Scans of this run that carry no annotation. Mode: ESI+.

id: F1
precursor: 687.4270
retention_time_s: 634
mz: [89.0596, 103.0737, 133.0870, 141.1660, 165.0947, 222.0861, 228.2060, 258.2195, 296.9357, 351.1235, 359.0557, 361.2029, 371.9308, 405.2288, 447.4799, 503.2906, 505.2861, 559.4798, 573.6898, 584.8085, 586.3959, 600.7427, 606.9709, 625.5792, 645.1509, 654.1825]
rel: [0.34, 0.43, 0.60, 0.38, 1.00, 0.40, 0.74, 0.34, 0.45, 0.70, 0.36, 0.34, 0.58, 0.75, 0.43, 0.34, 0.40, 0.38, 0.81, 0.43, 0.70, 0.81, 0.34, 0.38, 0.45, 0.41]

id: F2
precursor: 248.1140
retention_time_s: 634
mz: [84.0449, 91.0565, 95.0892, 115.0048, 122.0439, 124.0884, 125.0929, 128.0635, 129.0726, 129.0796, 130.0002, 132.9978, 134.0562, 143.0863, 148.0781, 149.0890, 154.0663, 155.0770, 156.0765, 156.0859, 157.0900, 166.9821, 185.0126, 191.0047, 203.1462, 207.0294, 208.0419, 216.0905, 219.0852, 220.1301, 221.0344, 228.7951]
rel: [0.79, 0.45, 0.59, 0.48, 0.50, 0.59, 0.45, 0.45, 0.61, 0.45, 0.55, 0.48, 0.41, 1.00, 0.41, 0.45, 0.52, 0.41, 0.48, 0.41, 0.86, 0.55, 0.45, 0.82, 0.57, 0.64, 0.43, 0.45, 0.45, 0.95, 0.43, 0.48]

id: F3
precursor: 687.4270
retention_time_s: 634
mz: [133.0728, 133.0875, 265.1643, 291.1115, 305.2419, 351.0804, 359.2046, 385.1810, 389.0126, 419.2649, 425.9284, 431.1913, 458.2173, 459.1352, 459.2973, 488.1611, 498.7300, 505.0161, 577.3738, 603.0700, 611.0876, 622.3130, 637.9159, 641.1045, 651.3066, 678.3538]
rel: [1.00, 0.41, 0.37, 0.35, 0.39, 0.41, 0.43, 0.43, 0.45, 0.41, 0.39, 0.65, 0.67, 0.35, 0.51, 0.37, 0.71, 0.37, 0.39, 0.47, 0.39, 0.53, 0.75, 0.65, 0.39, 0.55]

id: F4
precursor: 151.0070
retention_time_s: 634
mz: [68.9864, 68.9965, 69.0881, 69.9920, 69.9969, 77.0382, 79.0009, 82.0668, 84.9469, 95.0838, 97.9529, 97.9572, 98.9599, 98.9669, 107.0524, 110.0058, 124.0642, 124.1143, 124.9636, 124.9753, 125.9636, 126.0501, 127.0523, 135.1005, 138.9660]
rel: [0.05, 0.08, 0.06, 0.38, 0.64, 0.04, 0.11, 0.04, 0.09, 0.05, 0.05, 0.05, 0.36, 0.12, 0.05, 0.04, 0.04, 0.04, 1.00, 0.26, 0.04, 0.07, 0.06, 0.05, 0.04]

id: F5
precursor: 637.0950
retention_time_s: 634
mz: [100.1120, 221.0816, 222.1835, 264.1264, 284.8331, 319.2407, 321.0460, 344.0248, 347.1824, 410.8735, 493.1874, 495.0071, 499.3052, 544.9820, 561.1951, 593.3770, 595.8303, 597.3015, 597.3383, 622.6977]
rel: [0.41, 0.34, 0.37, 0.56, 0.32, 0.41, 0.31, 0.34, 0.31, 0.51, 1.00, 0.56, 0.41, 0.41, 0.36, 0.41, 0.51, 0.31, 0.32, 0.46]

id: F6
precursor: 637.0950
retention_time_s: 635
mz: [122.0930, 133.0426, 167.1241, 178.1125, 186.9644, 200.9622, 229.1564, 279.1869, 293.0987, 319.2287, 336.1569, 379.1703, 389.2389, 391.7510, 446.0112, 471.1447, 475.9459, 477.1353, 493.0981, 495.2111, 510.3670, 514.9052, 522.5193, 554.8045, 556.9694, 595.7416, 607.4277, 610.2812, 621.3293, 622.0352]
rel: [0.72, 0.54, 0.72, 0.43, 0.57, 1.00, 0.59, 0.46, 0.57, 0.52, 0.72, 0.46, 0.39, 0.39, 0.39, 0.59, 0.83, 0.46, 0.48, 0.46, 0.50, 0.39, 0.39, 0.41, 0.61, 0.43, 0.50, 0.89, 0.43, 0.89]

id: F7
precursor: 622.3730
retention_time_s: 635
mz: [89.0651, 122.0311, 133.0841, 146.0865, 277.8768, 307.1898, 325.2718, 349.1842, 385.1810, 410.1362, 418.3940, 452.2102, 467.2588, 477.3884, 488.5205, 496.9442, 513.9844, 540.1037, 551.4875, 556.4230, 559.7662, 561.5023, 577.3788, 579.2875, 581.0023, 583.1011, 587.2714, 587.8672, 597.3508]
rel: [0.41, 0.20, 0.34, 0.26, 0.21, 0.23, 0.26, 0.25, 0.22, 0.21, 0.21, 0.37, 0.20, 0.37, 0.24, 0.21, 0.22, 0.28, 1.00, 0.21, 0.21, 0.65, 0.25, 0.30, 0.20, 0.23, 0.22, 0.29, 0.20]

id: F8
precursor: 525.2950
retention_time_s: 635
mz: [87.0432, 89.0603, 89.0666, 109.0985, 117.0899, 133.0824, 133.0898, 177.1137, 195.1011, 208.0497, 226.1835, 278.1497, 287.1900, 315.2893, 321.2428, 327.1113, 361.2073, 387.2315, 405.9529, 422.9555, 434.2577, 435.2697, 439.1989, 445.2842, 465.3874, 479.2616, 480.2621, 484.0846, 484.2126, 485.2498, 508.3367, 519.7663]
rel: [0.24, 0.59, 0.26, 0.23, 0.24, 0.27, 0.26, 0.24, 0.29, 0.43, 0.23, 0.26, 0.34, 0.24, 0.33, 0.23, 0.52, 0.38, 0.29, 0.43, 0.28, 1.00, 0.33, 0.23, 0.29, 0.27, 0.24, 0.33, 0.24, 0.23, 0.40, 0.44]

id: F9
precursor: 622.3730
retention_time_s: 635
mz: [107.9692, 167.1191, 232.1196, 251.0599, 255.1263, 345.2322, 364.7838, 375.1974, 381.1423, 407.1514, 415.3236, 425.2720, 453.0338, 453.2158, 480.1777, 488.4113, 507.3272, 514.0836, 522.3754, 529.2930, 530.3908, 531.9319, 541.7036, 547.3300, 577.3654, 582.0766, 590.3320, 591.2764, 593.7267]
rel: [0.89, 0.29, 0.29, 0.33, 0.30, 0.32, 0.29, 0.32, 0.30, 0.30, 0.29, 0.38, 0.49, 0.46, 0.29, 0.38, 0.41, 0.35, 1.00, 0.36, 0.44, 0.30, 0.33, 0.32, 0.73, 0.62, 0.32, 0.29, 0.29]

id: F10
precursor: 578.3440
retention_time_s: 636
mz: [133.0842, 140.0882, 197.0535, 204.1004, 240.1701, 299.1888, 301.1680, 305.1697, 311.2929, 315.8715, 354.1411, 366.2937, 368.4512, 377.1605, 387.3038, 431.2411, 431.2655, 439.2645, 450.8467, 468.3664, 492.2713, 533.3519, 537.2582, 544.2087, 549.3672, 551.0898, 555.5582, 560.2468]
rel: [0.38, 0.43, 0.36, 0.40, 0.34, 0.34, 0.40, 0.40, 0.43, 0.42, 0.36, 0.34, 0.38, 0.45, 0.34, 0.66, 0.34, 0.38, 0.66, 1.00, 0.34, 0.40, 0.42, 0.47, 0.51, 0.36, 0.42, 0.38]

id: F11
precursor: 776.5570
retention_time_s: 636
mz: [89.0621, 101.0562, 111.1095, 133.0888, 161.1149, 177.1125, 177.1213, 257.2424, 257.2697, 265.1667, 266.1648, 289.1982, 301.0721, 309.1905, 345.2966, 397.2461, 417.7553, 442.2282, 495.9520, 505.5022, 557.0385, 622.2433, 650.9394, 661.9154, 669.5058, 672.3641, 674.8856, 691.1820, 693.5114, 693.8844, 694.4340, 731.5567, 754.0952, 759.3698, 759.5498, 760.5396]
rel: [0.96, 0.21, 0.24, 0.90, 0.25, 1.00, 0.48, 0.20, 0.25, 0.43, 0.21, 0.21, 0.18, 0.23, 0.18, 0.41, 0.19, 0.24, 0.18, 0.18, 0.30, 0.47, 0.32, 0.20, 0.53, 0.19, 0.35, 0.20, 0.29, 0.26, 0.50, 0.30, 0.29, 0.34, 0.21, 0.42]

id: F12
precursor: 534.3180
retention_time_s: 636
mz: [89.0610, 95.0865, 137.1295, 224.1739, 232.1294, 233.1504, 281.1734, 319.2644, 333.1665, 334.2505, 357.2269, 363.0835, 385.1801, 395.2512, 400.3299, 414.2069, 432.2474, 445.1331, 447.3155, 454.0391, 461.3256, 469.0151, 472.3535, 492.9993, 493.3305, 496.2255, 512.3340]
rel: [0.60, 0.55, 0.43, 0.48, 0.67, 0.50, 0.55, 0.64, 0.52, 0.67, 0.43, 0.45, 0.48, 1.00, 0.79, 0.43, 0.50, 0.43, 0.50, 0.45, 0.50, 0.52, 0.64, 0.50, 0.52, 0.43, 0.48]

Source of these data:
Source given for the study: cover crops
Preparation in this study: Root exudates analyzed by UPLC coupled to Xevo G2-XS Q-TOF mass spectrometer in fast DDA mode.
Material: root exudate
Title: CoverCrop RootExudates LCMS/MS DDA
